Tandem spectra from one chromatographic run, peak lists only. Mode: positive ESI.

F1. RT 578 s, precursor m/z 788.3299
115.0862 = 5, 131.0487 = 2, 135.1161 = 7
183.0753 = 7, 229.1585 = 70, 367.2382 = 13
385.2491 = 100, 385.3519 = 2, 386.2513 = 3

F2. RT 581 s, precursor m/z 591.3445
114.1273 = 15, 160.1336 = 93, 160.1963 = 5
356.1653 = 5, 374.1758 = 9, 414.2070 = 7
432.2177 = 7, 533.3028 = 5, 591.3466 = 100

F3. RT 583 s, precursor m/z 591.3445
114.1280 = 12, 160.1337 = 91, 356.1649 = 4
374.1754 = 7, 414.2063 = 6, 432.2171 = 5
533.3014 = 5, 591.3439 = 100

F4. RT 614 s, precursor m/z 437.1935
130.0641 = 14, 202.9376 = 5, 303.1218 = 12
437.1953 = 100

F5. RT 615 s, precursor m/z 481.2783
124.9963 = 6, 184.0761 = 7, 258.1051 = 27
367.1770 = 43, 368.1978 = 6, 453.2712 = 7
481.2750 = 100

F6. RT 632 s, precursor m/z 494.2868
120.0817 = 100, 120.1085 = 5, 120.1380 = 6
213.1578 = 25, 361.2315 = 47, 414.2025 = 16
494.2854 = 83

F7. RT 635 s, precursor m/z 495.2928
70.0281 = 29, 70.0658 = 1, 234.1574 = 27
355.1798 = 4, 369.2067 = 7, 376.2382 = 3
410.1972 = 4, 424.2215 = 11, 431.2033 = 5
467.3034 = 15, 492.2812 = 2, 495.2936 = 100

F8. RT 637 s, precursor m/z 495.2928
91.0510 = 7, 125.0002 = 4, 166.0604 = 15
166.0853 = 2, 184.0724 = 35, 219.8607 = 4
242.1249 = 21, 269.1239 = 13, 378.4058 = 5
413.1835 = 7, 495.2940 = 100

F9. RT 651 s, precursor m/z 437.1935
61.0106 = 11, 120.0436 = 100, 170.0945 = 36
259.0985 = 71, 289.1073 = 26, 375.0648 = 12
437.1931 = 15

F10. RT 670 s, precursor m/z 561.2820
118.0868 = 100, 118.1457 = 5, 185.1815 = 19
499.2814 = 27

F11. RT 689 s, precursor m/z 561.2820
194.0511 = 93, 194.0806 = 18, 207.0646 = 100
207.1383 = 5, 499.9845 = 11

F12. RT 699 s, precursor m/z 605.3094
76.0770 = 3, 76.0863 = 1, 156.8822 = 3
243.2316 = 5, 257.1573 = 2, 328.2007 = 21
472.2160 = 14, 472.2772 = 1, 486.2544 = 8
487.7897 = 3, 503.0249 = 2, 577.3116 = 5
605.3087 = 100

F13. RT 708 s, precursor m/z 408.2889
132.0793 = 22, 148.8801 = 3, 170.0956 = 12
241.1931 = 23, 279.2072 = 14, 299.2302 = 3
310.2163 = 5, 315.2299 = 5, 334.2201 = 9
372.2647 = 19, 390.2768 = 100, 390.6689 = 3
391.9685 = 7, 393.7771 = 6, 404.0975 = 6
408.2933 = 53

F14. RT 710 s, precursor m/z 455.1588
59.0594 = 45, 83.0491 = 44, 91.0527 = 81
91.0840 = 3, 101.0221 = 54, 107.0846 = 100
111.0456 = 10, 119.0838 = 56, 124.9384 = 22
158.0540 = 40, 158.1920 = 15, 250.1314 = 10
347.2205 = 36, 419.1839 = 35

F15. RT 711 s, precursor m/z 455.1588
61.0275 = 20, 93.0566 = 27, 132.0787 = 15
206.1594 = 100, 206.2080 = 6, 206.2292 = 4

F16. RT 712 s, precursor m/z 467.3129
199.0730 = 7, 249.1087 = 5, 336.1829 = 4
426.3060 = 12, 449.3021 = 7, 464.8277 = 10
465.6549 = 1, 467.3136 = 100

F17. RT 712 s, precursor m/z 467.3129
96.0777 = 100, 96.1147 = 5, 123.0795 = 6
182.0965 = 29, 194.9349 = 18, 325.6508 = 9
340.2309 = 18, 365.3188 = 31, 451.1689 = 10

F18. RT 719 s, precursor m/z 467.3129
140.0676 = 47, 140.1326 = 1, 187.7794 = 3
205.8575 = 4, 465.7804 = 1, 467.3110 = 100

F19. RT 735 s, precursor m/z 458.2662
55.0537 = 11, 69.0706 = 17, 230.1515 = 20
277.0647 = 1, 278.8763 = 10, 458.2683 = 100

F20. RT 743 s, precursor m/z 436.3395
53.0382 = 40, 158.8006 = 4, 160.1122 = 3
196.0756 = 100, 197.0605 = 12, 197.1607 = 11
199.2480 = 11, 212.1045 = 18, 214.0845 = 19
221.9513 = 10, 235.2095 = 8, 436.3378 = 81

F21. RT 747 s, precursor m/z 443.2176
58.0630 = 2, 69.0697 = 3, 140.0683 = 3
164.0700 = 3, 169.0518 = 5, 182.0806 = 100
183.1169 = 2, 184.0753 = 30, 199.1129 = 5
216.1373 = 3, 226.1215 = 5, 255.1448 = 2
319.1447 = 4, 323.1371 = 2, 337.1537 = 7
338.1556 = 3, 347.1373 = 4, 365.1503 = 29
383.1594 = 48, 425.2056 = 2

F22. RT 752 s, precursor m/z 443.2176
70.0646 = 12, 113.0235 = 5, 119.0482 = 8
123.0425 = 5, 125.0213 = 10, 130.0622 = 7
140.0326 = 11, 140.0714 = 11, 148.0749 = 11
155.0717 = 16, 156.0820 = 8, 158.0939 = 10
169.0872 = 3, 179.0890 = 3, 182.0803 = 34
183.8200 = 3, 184.0760 = 100, 184.1370 = 4
185.0810 = 9, 196.9432 = 3, 198.1276 = 8
199.1347 = 18, 215.1317 = 4, 217.1948 = 5
224.8230 = 4, 239.1409 = 4, 252.1340 = 3
254.1148 = 9, 260.0638 = 3, 265.9711 = 3
275.1211 = 3, 295.1447 = 5, 305.0875 = 5
305.1295 = 6, 338.1944 = 2, 383.1609 = 8

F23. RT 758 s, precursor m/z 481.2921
252.2596 = 4, 370.1461 = 8, 397.0958 = 7
481.2926 = 100

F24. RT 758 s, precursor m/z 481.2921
216.8978 = 6, 283.8164 = 17, 323.9100 = 3
356.2284 = 16, 356.2868 = 3, 356.3282 = 1
387.7181 = 3, 409.9022 = 5, 465.4257 = 15
465.4719 = 1, 479.0473 = 6, 481.2901 = 100

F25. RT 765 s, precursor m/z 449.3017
187.2257 = 100, 206.0410 = 31, 214.1401 = 33
449.3050 = 59

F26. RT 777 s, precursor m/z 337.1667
98.9720 = 18, 122.9748 = 28, 123.0147 = 2
124.9896 = 34, 125.0389 = 2, 139.0025 = 15
151.0047 = 49, 156.8952 = 5, 157.1131 = 3
164.9841 = 32, 165.0212 = 9, 165.0358 = 2
167.0369 = 38, 170.9937 = 48, 181.0511 = 16
182.9948 = 12, 185.0108 = 100, 189.0177 = 36
189.0509 = 4, 194.0658 = 6, 196.1239 = 4
209.0080 = 23, 209.0868 = 18, 211.0263 = 16
213.0453 = 6, 221.0101 = 8, 221.0813 = 24
223.0243 = 44, 223.0585 = 2, 223.2146 = 2
225.0393 = 9, 227.2110 = 10, 239.0587 = 12
241.0769 = 34, 251.0544 = 2

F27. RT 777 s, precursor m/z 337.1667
79.0536 = 19, 98.9370 = 17, 98.9725 = 21
110.9758 = 4, 112.9888 = 100, 122.9726 = 24
123.0147 = 4, 124.9921 = 60, 125.0149 = 6
135.9806 = 24, 136.0036 = 3, 136.9890 = 42
139.0064 = 29, 143.9702 = 25, 143.9921 = 3
148.9895 = 31, 151.0046 = 52, 152.9853 = 10
157.9864 = 37, 163.0046 = 5, 164.0121 = 6
168.0782 = 29, 170.9951 = 40, 175.0009 = 4
177.0220 = 10, 183.1893 = 10, 185.0123 = 43
185.0385 = 3, 205.0524 = 12, 207.0686 = 3
219.0676 = 6, 247.2232 = 10

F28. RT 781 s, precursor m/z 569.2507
59.0593 = 29, 566.5363 = 3, 569.2554 = 100

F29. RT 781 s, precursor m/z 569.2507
69.0329 = 100, 91.0507 = 24, 108.9211 = 13
435.1869 = 7, 511.2960 = 39, 565.6730 = 10

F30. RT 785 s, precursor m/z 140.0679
57.9341 = 100

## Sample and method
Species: Aspergillus section Flavi
Instrument: Agilent Quadrupole Time-of-Flight LC/MS
Sample: time: 7 days; medium: Czapek yeast agar (CYA); extract: isopropanol:ethyl acetate (1:3) with 1% formic acid; material: agar culture plugs
Data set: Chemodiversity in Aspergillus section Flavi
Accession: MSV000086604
